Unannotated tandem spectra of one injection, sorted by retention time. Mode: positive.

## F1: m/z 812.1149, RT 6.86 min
86.0980 , 0.025
125.0004 , 0.056
184.0736 , 1.000
185.0767 , 0.205
808.9901 , 0.040

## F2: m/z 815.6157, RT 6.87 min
184.0733 , 0.165
185.0769 , 0.075
185.0892 , 0.016
186.0773 , 0.052
187.0811 , 0.022
759.5571 , 0.009
786.6000 , 0.208
787.5908 , 0.017
810.6059 , 0.180
811.6049 , 0.025
811.6351 , 0.009
812.9866 , 0.009
813.5743 , 0.009
815.6154 , 1.000

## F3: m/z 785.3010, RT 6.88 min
86.0968 , 0.024
124.9989 , 0.066
184.0725 , 1.000
185.0757 , 0.116
783.5575 , 0.026

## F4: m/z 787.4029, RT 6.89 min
86.0978 , 0.025
125.0005 , 0.057
184.0737 , 1.000
185.0766 , 0.100
785.0734 , 0.028

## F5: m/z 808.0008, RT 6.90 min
184.0734 , 0.639
185.0758 , 0.060
786.5988 , 1.000
787.6010 , 0.938
788.6015 , 0.024

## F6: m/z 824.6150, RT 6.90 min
184.0726 , 0.205
765.4605 , 0.050
765.5018 , 0.028
786.6143 , 0.010
810.6036 , 0.010
824.6111 , 1.000

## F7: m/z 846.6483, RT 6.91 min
184.0742 , 0.715
185.0697 , 0.029
787.5900 , 0.101
787.6172 , 0.069
788.6064 , 1.000
808.5711 , 0.030
808.5938 , 0.030
836.6046 , 0.025
837.5898 , 0.051
837.6164 , 0.061
843.8714 , 0.020
843.9001 , 0.020

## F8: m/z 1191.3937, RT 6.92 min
184.0739 , 0.063
786.5991 , 1.000
787.6017 , 0.104
808.5837 , 0.049
809.5835 , 0.040
810.5980 , 0.502
811.6038 , 0.023
1191.3907 , 0.052

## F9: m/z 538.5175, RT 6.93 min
147.0665 , 0.163
223.0808 , 0.140
264.2695 , 0.366
281.0512 , 0.763
282.0510 , 0.371
283.0495 , 1.000
299.0610 , 0.163
301.0595 , 0.192
328.9645 , 0.228
343.0158 , 0.196
417.0360 , 0.550
505.1038 , 0.875
520.5073 , 0.427
521.1371 , 0.590

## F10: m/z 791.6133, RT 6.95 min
184.0740 , 0.125
185.0770 , 0.075
186.0770 , 0.063
187.0794 , 0.031
605.5389 , 0.017
606.5538 , 0.112
650.5087 , 0.012
650.5324 , 0.020
737.5103 , 0.015
774.6008 , 0.023
786.5840 , 0.013
788.6313 , 0.010
789.6077 , 0.010
791.6080 , 1.000

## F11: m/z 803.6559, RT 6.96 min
184.0735 , 0.310
185.0757 , 0.010
387.2940 , 0.008
388.2902 , 0.010
465.3448 , 0.013
603.5430 , 0.010
743.5760 , 0.030
745.5915 , 0.035
774.5920 , 0.010
785.6442 , 0.015
786.5957 , 0.395
787.5948 , 0.016
803.6555 , 1.000

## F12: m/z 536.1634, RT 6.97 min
147.0678 , 0.113
149.0455 , 0.084
207.0332 , 0.036
221.0875 , 0.038
265.0191 , 0.058
281.0520 , 0.994
299.0619 , 0.191
326.9659 , 0.147
341.0172 , 0.176
344.9798 , 0.040
415.0356 , 0.291
503.1071 , 0.416
519.1412 , 0.261
536.1640 , 1.000

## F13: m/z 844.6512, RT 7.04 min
184.0729 , 0.186
659.5969 , 0.041
786.5969 , 1.000

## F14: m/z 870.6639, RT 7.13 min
184.0731 , 0.115
812.6140 , 1.000
870.6632 , 0.197

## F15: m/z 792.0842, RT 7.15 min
184.0726 , 1.000
490.8279 , 0.100
580.5370 , 0.337
584.5869 , 0.131
606.5566 , 0.348
608.5902 , 0.267
612.5963 , 0.231
732.5757 , 0.203
762.5735 , 0.291
762.6077 , 0.340
762.6462 , 0.125
763.5936 , 0.100
770.6003 , 0.175
789.0427 , 0.101

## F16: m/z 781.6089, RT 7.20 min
184.0745 , 0.025
492.3442 , 0.008
558.5704 , 0.010
576.5102 , 0.006
598.5511 , 0.163
640.5746 , 0.007
646.4487 , 0.005
722.5432 , 0.237
762.6030 , 0.009
779.0637 , 0.008
779.1151 , 0.007
781.6149 , 1.000

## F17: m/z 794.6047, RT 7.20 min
184.0735 , 0.210
526.3278 , 0.009
653.5469 , 0.116
792.0434 , 0.006
794.6012 , 1.000

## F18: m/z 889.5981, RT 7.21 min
163.1123 , 0.141
219.1755 , 0.574
362.1711 , 0.167
524.2817 , 0.102
525.2966 , 0.081
686.3838 , 0.262
686.4037 , 0.119
743.4347 , 0.242
743.4593 , 0.189
788.6160 , 0.151
798.4990 , 0.131
799.5032 , 1.000
799.5402 , 0.178
889.6011 , 0.439

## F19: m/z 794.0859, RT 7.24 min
184.0726 , 0.964
185.0764 , 0.058
186.0831 , 0.049
610.5563 , 0.121
653.5473 , 1.000
734.5204 , 0.115
734.5981 , 0.133
735.5853 , 0.107
739.4968 , 0.080
762.5847 , 0.108
764.0546 , 0.109
764.5424 , 0.109
785.6281 , 0.138
794.0798 , 0.088

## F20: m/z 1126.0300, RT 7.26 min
184.0762 , 0.031
498.3268 , 0.457
574.5295 , 0.381
786.6606 , 0.191
788.6237 , 1.000
789.6085 , 0.383
790.6340 , 0.256
1108.7588 , 0.227

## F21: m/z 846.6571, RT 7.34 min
184.0739 , 0.301
788.6149 , 1.000

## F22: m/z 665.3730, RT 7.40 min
57.0760 , 0.051
215.0906 , 0.037
215.1421 , 0.176
271.2014 , 0.056
315.1353 , 0.088
361.1068 , 0.048
417.1548 , 0.113
485.2750 , 0.075
511.1802 , 0.077
511.2108 , 0.074
567.2650 , 1.000
623.3176 , 0.649
623.3556 , 0.287
665.3721 , 0.835

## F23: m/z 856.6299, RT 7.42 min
163.1142 , 0.007
184.0723 , 0.147
219.1781 , 0.014
220.1811 , 0.009
671.2859 , 0.010
737.5319 , 0.005
796.6304 , 0.046
796.6583 , 0.027
798.6268 , 0.199
798.6575 , 0.102
848.6422 , 0.036
856.6404 , 1.000

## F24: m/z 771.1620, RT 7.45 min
184.0727 , 1.000
611.5936 , 0.449
629.5474 , 0.238
629.5945 , 0.412

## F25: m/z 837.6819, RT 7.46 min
184.0723 , 0.243
185.0769 , 0.006
632.5690 , 0.006
654.5528 , 0.038
777.5253 , 0.018
778.5353 , 0.057
814.6297 , 0.012
819.6717 , 0.007
834.9672 , 0.009
837.6730 , 1.000

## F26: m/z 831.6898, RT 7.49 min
125.0016 , 0.006
184.0738 , 0.284
773.6525 , 0.173
813.6603 , 0.008
829.0505 , 0.009
831.6903 , 1.000

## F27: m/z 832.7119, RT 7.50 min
86.0985 , 0.035
184.0734 , 1.000
185.0748 , 0.117
465.3438 , 0.024
649.5236 , 0.146
773.5012 , 0.068
773.5372 , 0.096
773.5570 , 0.058
773.6419 , 0.115
774.6518 , 0.818
814.6722 , 0.080
814.7100 , 0.032
830.0139 , 0.032

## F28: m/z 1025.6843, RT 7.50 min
183.1377 , 0.999
576.3124 , 0.058
672.2884 , 0.035
678.3693 , 0.035
784.4161 , 0.129
790.4863 , 0.038
794.4761 , 0.061
840.4830 , 0.264
896.5410 , 0.183
952.5812 , 0.083
952.6105 , 0.067
990.6510 , 0.320
1008.6580 , 0.082
1025.6962 , 1.000

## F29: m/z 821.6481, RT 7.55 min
638.5811 , 0.131
762.5727 , 0.224
763.5961 , 0.006
819.0101 , 0.007
821.6462 , 1.000

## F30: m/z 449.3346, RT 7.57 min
59.0630 , 0.643
162.9444 , 0.034
222.0202 , 0.158
419.3127 , 1.000

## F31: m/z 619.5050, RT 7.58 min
241.0827 , 0.015
243.1075 , 0.013
255.1025 , 0.011
296.1418 , 0.010
297.1478 , 0.245
299.1581 , 0.027
413.3549 , 0.010
507.3829 , 0.028
562.4392 , 0.043
563.4482 , 0.259
563.4931 , 0.011
591.5038 , 0.017
601.5155 , 0.012
619.5060 , 1.000

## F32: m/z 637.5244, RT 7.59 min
165.0962 , 0.024
241.0855 , 0.043
297.1476 , 0.178
297.1633 , 0.027
314.2803 , 0.025
314.3060 , 0.025
315.2776 , 0.025
353.2038 , 0.026
507.3830 , 0.042
563.4296 , 0.024
563.4495 , 0.153
563.4747 , 0.033
577.4313 , 0.121
619.5062 , 1.000

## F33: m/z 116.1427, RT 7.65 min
58.0695 , 0.044
58.0845 , 0.009
60.0860 , 0.009
72.0847 , 0.030
74.0989 , 0.283
116.1459 , 1.000

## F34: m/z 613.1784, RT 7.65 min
224.0823 , 0.056
282.0525 , 0.074
283.0468 , 0.057
313.2729 , 0.120
314.2750 , 0.144
314.2909 , 0.060
337.2743 , 0.068
339.2764 , 0.156
355.0697 , 0.172
356.0698 , 0.083
357.0625 , 0.197
358.0668 , 0.293
577.5049 , 0.393
613.1792 , 1.000

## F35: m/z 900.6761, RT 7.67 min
124.9959 , 0.011
184.0743 , 0.140
543.2760 , 0.017
602.3561 , 0.018
813.6763 , 0.337
813.7229 , 0.028
840.6185 , 0.014
900.6757 , 1.000

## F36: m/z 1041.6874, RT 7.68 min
203.1410 , 0.092
219.1728 , 0.483
434.1694 , 0.077
468.2697 , 0.239
570.3120 , 0.132
670.2694 , 0.119
726.3428 , 0.235
752.4353 , 0.076
788.4731 , 0.077
825.5831 , 0.185
838.4532 , 0.080
892.6066 , 0.082
1006.5925 , 0.087
1041.6920 , 1.000

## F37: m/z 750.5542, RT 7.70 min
88.1136 , 0.174
184.0726 , 0.012
750.5532 , 1.000

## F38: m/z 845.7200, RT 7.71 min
184.0731 , 0.253
652.5908 , 0.028
666.6425 , 0.032
776.5959 , 0.023
787.5977 , 0.043
787.6665 , 1.000
845.7080 , 0.132

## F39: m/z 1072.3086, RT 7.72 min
281.0509 , 0.022
299.0598 , 0.009
341.0170 , 0.030
355.0683 , 0.122
371.0991 , 0.136
415.0446 , 0.011
429.0869 , 0.095
445.1137 , 0.079
503.1084 , 0.054
519.1421 , 0.030
577.1230 , 0.015
663.4727 , 0.016
1037.2589 , 0.086
1072.2943 , 1.000

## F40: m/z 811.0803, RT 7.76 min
184.0734 , 0.189
626.5880 , 0.093
627.5850 , 0.658
750.5787 , 0.100
751.5776 , 1.000
787.6953 , 0.038
808.0220 , 0.025

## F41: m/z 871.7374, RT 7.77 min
184.0737 , 0.173
811.6542 , 0.030
813.6801 , 1.000
871.7342 , 0.110

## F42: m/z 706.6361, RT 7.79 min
88.0755 , 0.047
88.1144 , 1.000
184.0754 , 0.375
186.0697 , 0.096
315.1622 , 0.054
395.2549 , 0.060
565.5424 , 0.239
590.4346 , 0.220
591.5737 , 0.049
629.5231 , 0.025
646.4824 , 0.204
647.5450 , 0.051
689.4952 , 0.172
706.6371 , 0.815

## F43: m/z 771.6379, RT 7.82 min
184.0731 , 0.063
264.2671 , 0.071
612.6094 , 0.249
630.6160 , 0.709
710.5863 , 0.016
753.6206 , 0.105
753.6490 , 0.025
771.6298 , 1.000

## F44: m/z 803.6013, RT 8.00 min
125.0007 , 0.032
184.0734 , 1.000
185.0760 , 0.240
186.0773 , 0.071
413.2622 , 0.047
785.6730 , 0.026

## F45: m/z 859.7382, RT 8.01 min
184.0728 , 0.184
783.6664 , 0.020
801.6789 , 1.000

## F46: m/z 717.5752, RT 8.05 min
123.0907 , 0.010
184.0683 , 0.035
264.2724 , 0.008
265.2541 , 0.015
313.2769 , 0.025
339.2921 , 0.009
345.1745 , 0.026
411.3230 , 0.062
420.3240 , 0.048
576.5046 , 0.034
657.4498 , 0.126
682.5100 , 0.037
717.5784 , 1.000

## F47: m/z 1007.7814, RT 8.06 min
219.1738 , 0.133
220.1780 , 0.083
255.1389 , 0.123
256.1413 , 0.077
311.2026 , 0.139
312.2037 , 0.113
413.2655 , 0.682
617.5121 , 1.000
822.4951 , 0.066
877.5615 , 0.088
878.5563 , 0.220
933.6138 , 0.074
934.6188 , 0.515
990.6754 , 0.122

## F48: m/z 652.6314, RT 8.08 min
59.0648 , 0.105
245.2275 , 0.051
247.2395 , 0.068
263.2465 , 0.070
339.2902 , 0.559
355.2820 , 0.311
379.2881 , 0.273
381.2924 , 0.063
407.3148 , 0.174
603.5272 , 0.146
603.5466 , 0.133
617.5500 , 0.316
634.6044 , 0.326
652.6276 , 1.000

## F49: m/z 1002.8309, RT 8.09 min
113.1329 , 0.032
149.0239 , 0.110
167.0354 , 0.037
261.1470 , 0.026
279.1581 , 0.045
313.2696 , 0.023
313.2853 , 0.038
339.2878 , 0.048
391.2834 , 1.000
408.3096 , 0.040
577.5180 , 0.794
595.5284 , 0.049
612.5556 , 0.485
1002.8401 , 0.151

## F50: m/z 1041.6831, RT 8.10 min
219.1760 , 0.470
564.2380 , 0.104
640.2517 , 0.130
658.2767 , 0.221
730.5832 , 0.232
731.0916 , 0.396
752.4344 , 0.117
782.3829 , 0.185
825.5266 , 0.142
825.5622 , 0.193
838.4527 , 0.130
838.4817 , 0.124
899.5547 , 0.625
1041.6880 , 1.000

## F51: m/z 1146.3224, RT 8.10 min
281.0507 , 0.036
299.0577 , 0.013
341.0183 , 0.031
355.0709 , 0.134
371.1012 , 0.146
429.0867 , 0.111
445.1213 , 0.088
503.1106 , 0.047
519.1422 , 0.018
577.1193 , 0.012
889.2422 , 0.013
1095.2540 , 0.022
1111.2920 , 0.122
1146.3224 , 1.000

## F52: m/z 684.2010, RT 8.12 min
147.0661 , 0.016
207.0339 , 0.023
221.0847 , 0.068
225.0458 , 0.014
266.9982 , 0.023
281.0511 , 0.041
295.1043 , 0.013
324.9883 , 0.014
341.0181 , 0.213
355.0697 , 0.147
359.0282 , 0.039
400.9834 , 0.032
429.0890 , 0.350
684.2018 , 1.000

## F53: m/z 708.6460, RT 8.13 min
88.0759 , 0.058
88.1137 , 0.840
89.1167 , 0.028
262.2526 , 0.033
336.1831 , 0.037
575.4315 , 0.024
603.5782 , 0.088
607.3997 , 0.025
648.4520 , 0.020
667.2286 , 0.081
667.2477 , 0.018
691.5308 , 0.105
708.6429 , 1.000

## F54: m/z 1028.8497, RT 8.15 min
149.0244 , 0.112
167.0343 , 0.039
261.1475 , 0.031
279.1612 , 0.058
337.2740 , 0.028
339.2894 , 0.242
341.3060 , 0.038
391.2837 , 0.785
603.5330 , 1.000
621.5438 , 0.071
638.5704 , 0.833
1028.8517 , 0.167

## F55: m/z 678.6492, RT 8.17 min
59.0632 , 0.169
184.0735 , 0.017
247.2057 , 0.025
262.2508 , 0.026
291.2320 , 0.022
379.2696 , 0.011
379.2876 , 0.031
381.3050 , 0.046
601.5246 , 0.050
602.5901 , 0.066
660.6155 , 0.043
661.4409 , 0.032
661.5390 , 0.029
678.6504 , 1.000

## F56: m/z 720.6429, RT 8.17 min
100.1118 , 0.112
149.0246 , 0.095
184.0723 , 0.168
205.0862 , 0.063
313.1469 , 0.196
321.2136 , 0.076
322.2084 , 0.060
369.3496 , 0.222
391.2890 , 0.194
579.5303 , 1.000
629.5936 , 0.091
660.4863 , 0.180
703.5662 , 0.081
720.6388 , 0.273

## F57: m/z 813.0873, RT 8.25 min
86.0988 , 0.031
184.0747 , 1.000
185.0769 , 0.177
278.2868 , 0.111
430.3758 , 0.139
632.6333 , 0.126
650.6327 , 0.292
671.6232 , 0.087
753.5850 , 0.183
783.0014 , 0.187
794.6531 , 0.141
794.6973 , 0.377

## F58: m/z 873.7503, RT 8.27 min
184.0733 , 0.180
815.6983 , 1.000
873.7463 , 0.126

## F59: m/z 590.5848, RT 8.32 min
59.0630 , 0.065
200.2360 , 0.105
224.2418 , 0.064
236.2358 , 0.405
250.2488 , 0.211
250.8606 , 0.034
254.2484 , 0.051
264.2660 , 0.069
369.3470 , 0.082
370.3535 , 0.215
371.3414 , 0.041
371.3713 , 0.041
385.2345 , 0.063
590.5836 , 1.000

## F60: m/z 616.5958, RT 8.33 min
102.1273 , 0.026
250.2525 , 0.265
262.2520 , 0.458
616.5916 , 1.000

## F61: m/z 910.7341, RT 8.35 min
184.0715 , 0.076
492.3719 , 0.161
510.3844 , 0.052
850.6281 , 0.029
850.6615 , 0.029
852.6777 , 1.000
852.7477 , 0.035
904.7057 , 0.022

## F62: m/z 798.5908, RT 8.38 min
113.1316 , 0.043
149.0228 , 0.193
167.0347 , 0.085
184.0709 , 0.029
261.1463 , 0.050
279.1571 , 0.101
391.2834 , 1.000

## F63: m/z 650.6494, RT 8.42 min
184.0723 , 0.029
252.2694 , 0.073
264.2668 , 0.308
265.2707 , 0.154
266.2741 , 0.035
563.4072 , 0.039
614.6121 , 0.054
632.6253 , 1.000
632.6666 , 0.027

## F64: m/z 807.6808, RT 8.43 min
59.0633 , 0.097
184.0725 , 0.065
184.0857 , 0.026
210.0910 , 0.027
619.5325 , 0.153
621.5280 , 0.035
696.3420 , 0.037
712.3504 , 0.038
742.3767 , 0.039
748.5665 , 0.039
748.5884 , 0.039
790.5326 , 0.040
807.6777 , 1.000

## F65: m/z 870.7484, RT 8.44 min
59.0629 , 0.060
184.0724 , 0.479
573.4612 , 0.103
690.7279 , 0.075
783.5623 , 0.436
794.6823 , 0.120
810.5851 , 0.122
812.6055 , 0.102
812.6738 , 0.041
834.6399 , 0.062
834.6746 , 1.000
839.6885 , 0.125
851.0073 , 0.084
870.7460 , 0.892

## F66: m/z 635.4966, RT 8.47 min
250.2490 , 0.031
262.2446 , 0.063
262.2598 , 0.055
263.2573 , 0.024
264.2729 , 0.116
283.2055 , 0.033
370.3542 , 0.056
533.4382 , 0.045
607.5135 , 0.024
616.5880 , 0.072
617.5223 , 0.048
617.5662 , 0.072
617.6026 , 0.368
635.4966 , 1.000

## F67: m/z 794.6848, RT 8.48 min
184.0743 , 0.127
264.2713 , 0.191
494.3866 , 0.068
494.4117 , 0.034
495.3928 , 0.051
503.4227 , 0.051
521.3844 , 0.069
521.4199 , 0.069
577.5202 , 0.109
632.6490 , 0.038
734.5842 , 0.062
759.6342 , 0.031
777.6375 , 0.064
794.6841 , 1.000

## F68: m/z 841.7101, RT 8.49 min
184.0701 , 0.177
744.5827 , 0.015
841.7087 , 1.000

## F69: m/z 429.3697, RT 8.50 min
149.0246 , 0.052
163.1137 , 0.037
165.0887 , 0.258
187.1443 , 0.020
191.1017 , 0.020
233.1492 , 0.175
429.3703 , 1.000

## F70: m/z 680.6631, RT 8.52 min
59.0634 , 0.125
264.2669 , 0.013
369.3542 , 0.013
381.3049 , 0.020
383.3137 , 0.018
407.3157 , 0.021
439.2042 , 0.018
495.2632 , 0.087
551.3284 , 0.109
604.6006 , 0.028
607.3909 , 0.132
622.6111 , 0.016
663.4528 , 0.383
680.6608 , 1.000

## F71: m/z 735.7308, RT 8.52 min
88.1136 , 0.362
264.2660 , 0.036
282.2786 , 0.018
419.2896 , 0.009
437.3170 , 0.014
582.5358 , 0.010
604.5994 , 0.013
612.5958 , 0.033
630.6192 , 0.178
630.6506 , 0.016
648.6276 , 0.091
718.5546 , 0.012
733.3867 , 0.018
735.7274 , 1.000

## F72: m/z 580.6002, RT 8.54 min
240.2394 , 0.093
268.3009 , 0.578
286.2972 , 0.038
312.3185 , 0.186
562.5860 , 0.847
580.5994 , 1.000

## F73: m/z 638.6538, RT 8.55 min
59.0596 , 0.183
102.1296 , 0.036
271.2068 , 0.029
321.0244 , 0.032
339.2932 , 0.390
509.1747 , 0.120
509.1953 , 0.120
603.5365 , 0.663
603.5609 , 0.087
620.6398 , 0.396
621.3030 , 1.000
621.3414 , 0.132
621.5420 , 0.044

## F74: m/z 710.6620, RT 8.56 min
88.1138 , 1.000
184.0755 , 0.100
236.2359 , 0.225
265.2692 , 0.159
604.6028 , 0.451
605.6118 , 0.722
692.5410 , 0.579

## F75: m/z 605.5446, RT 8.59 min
135.1193 , 0.033
227.0703 , 0.021
236.2437 , 0.119
237.2438 , 0.043
265.2711 , 0.092
271.1998 , 0.035
339.1902 , 0.013
587.5967 , 0.017
605.5478 , 1.000

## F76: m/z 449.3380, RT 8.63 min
59.0626 , 1.000
389.0481 , 0.061
449.3365 , 0.904

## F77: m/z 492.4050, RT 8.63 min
60.0831 , 0.028
102.1292 , 1.000
307.1138 , 0.077
363.1683 , 0.153
419.2353 , 0.217
475.1850 , 0.064
475.3034 , 0.196

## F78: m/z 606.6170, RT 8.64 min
266.2841 , 0.272
284.2957 , 0.053
340.3586 , 0.136
526.4205 , 0.021
588.6042 , 0.297
588.6400 , 0.010
604.6525 , 0.009
606.6146 , 1.000

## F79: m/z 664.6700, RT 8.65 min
59.0625 , 0.066
267.2889 , 0.058
278.2806 , 0.242
279.2860 , 0.211
280.2881 , 0.083
369.3535 , 0.102
496.2726 , 0.039
608.3882 , 0.053
628.6323 , 0.207
629.5422 , 0.059
645.6263 , 0.064
646.6401 , 1.000
647.5397 , 0.075
664.6636 , 0.829

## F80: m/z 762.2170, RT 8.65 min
184.0739 , 0.097
281.0464 , 0.068
282.0516 , 0.043
283.0468 , 0.045
341.0253 , 0.046
343.0152 , 0.043
345.0121 , 0.044
417.0447 , 0.037
433.0803 , 0.076
504.1038 , 0.059
505.1026 , 0.081
506.0937 , 0.079
507.0909 , 0.062
762.2156 , 1.000

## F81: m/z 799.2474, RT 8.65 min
59.0614 , 0.110
59.0765 , 0.025
59.0903 , 0.016
149.0229 , 0.016
184.0740 , 0.084
279.1586 , 0.040
391.2819 , 0.385
392.2915 , 0.042
524.4000 , 0.025
578.5168 , 0.013
579.5170 , 0.026
799.2445 , 1.000

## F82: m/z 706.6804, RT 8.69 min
59.0639 , 0.147
333.2727 , 0.132
339.2883 , 0.131
385.3530 , 0.217
409.3293 , 0.090
411.3513 , 0.158
433.3287 , 0.084
547.4694 , 0.354
601.5161 , 0.178
647.5270 , 0.092
647.5594 , 0.177
671.5588 , 0.269
689.5695 , 0.366
706.6793 , 1.000

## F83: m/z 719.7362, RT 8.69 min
88.1152 , 0.485
149.1261 , 0.019
334.2012 , 0.143
369.3528 , 0.429
632.6200 , 0.196
702.5513 , 0.166
719.7291 , 1.000

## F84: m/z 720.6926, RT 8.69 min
59.0627 , 0.140
86.1080 , 0.027
88.1158 , 0.142
111.1370 , 0.030
147.1207 , 0.035
149.0180 , 0.034
184.0734 , 0.186
313.1454 , 0.237
313.1566 , 0.077
369.3536 , 0.166
391.2823 , 0.471
579.5334 , 1.000
658.6012 , 0.037
703.5504 , 0.153

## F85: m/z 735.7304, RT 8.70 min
88.1141 , 0.404
264.2662 , 0.324
418.3281 , 0.200
419.3326 , 0.133
436.3400 , 0.136
437.3436 , 0.128
618.6104 , 0.725
618.6291 , 0.385
630.6188 , 0.482
636.6338 , 0.437
648.6143 , 0.135
648.6425 , 0.124
657.5422 , 0.157
735.7296 , 1.000

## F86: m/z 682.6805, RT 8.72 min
59.0616 , 0.104
264.2679 , 0.277
265.2715 , 0.139
371.3417 , 0.082
553.3208 , 0.188
605.4854 , 0.157
608.3915 , 0.131
609.3864 , 0.210
609.4111 , 0.157
619.6216 , 1.000
637.6350 , 0.121
665.4547 , 0.964
665.5081 , 0.082
682.6742 , 0.750

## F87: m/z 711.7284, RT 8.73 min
219.1740 , 0.026
255.0998 , 0.023
312.1635 , 0.028
522.4003 , 0.042
560.4569 , 0.026
576.4452 , 0.046
577.4601 , 0.071
578.4650 , 0.338
633.5302 , 0.090
634.5258 , 1.000

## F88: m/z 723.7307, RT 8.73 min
88.1138 , 0.368
264.2701 , 0.045
302.2233 , 0.013
369.3496 , 0.127
370.3552 , 0.151
600.6085 , 0.034
618.6172 , 0.203
636.6295 , 0.099
670.5876 , 0.010
688.5721 , 0.026
706.4934 , 0.012
706.5206 , 0.022
721.2718 , 0.012
723.7315 , 1.000

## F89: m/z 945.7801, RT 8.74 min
184.0770 , 0.020
825.5876 , 0.019
841.5543 , 0.014
858.7010 , 0.063
882.6000 , 0.014
885.4472 , 0.019
885.5459 , 0.053
885.6770 , 0.043
886.6211 , 0.048
909.7202 , 0.024
909.7404 , 0.016
927.7392 , 0.020
928.7474 , 0.049
945.7775 , 1.000

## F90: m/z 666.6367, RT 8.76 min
252.2684 , 0.086
264.2681 , 0.377
282.2777 , 0.049
339.2890 , 0.027
369.3510 , 0.037
384.3878 , 0.066
618.6232 , 0.090
630.5992 , 0.109
630.6252 , 0.196
631.5451 , 0.024
631.5632 , 0.183
631.6054 , 0.024
648.6230 , 1.000
648.7022 , 0.025

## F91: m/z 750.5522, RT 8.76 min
88.1111 , 1.000
163.0808 , 0.478
310.3040 , 0.110
343.1500 , 0.173
360.1731 , 0.118
369.3536 , 0.300
434.3215 , 0.098
655.5283 , 0.320

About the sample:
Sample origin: Homo sapiens
Material: plasma
Clinical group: metabolic syndrome
Time: visit 1
Project: Metabolomics Workbench ST000663 - GNPS - Metabolic Syndrome Plasma Lipidomics
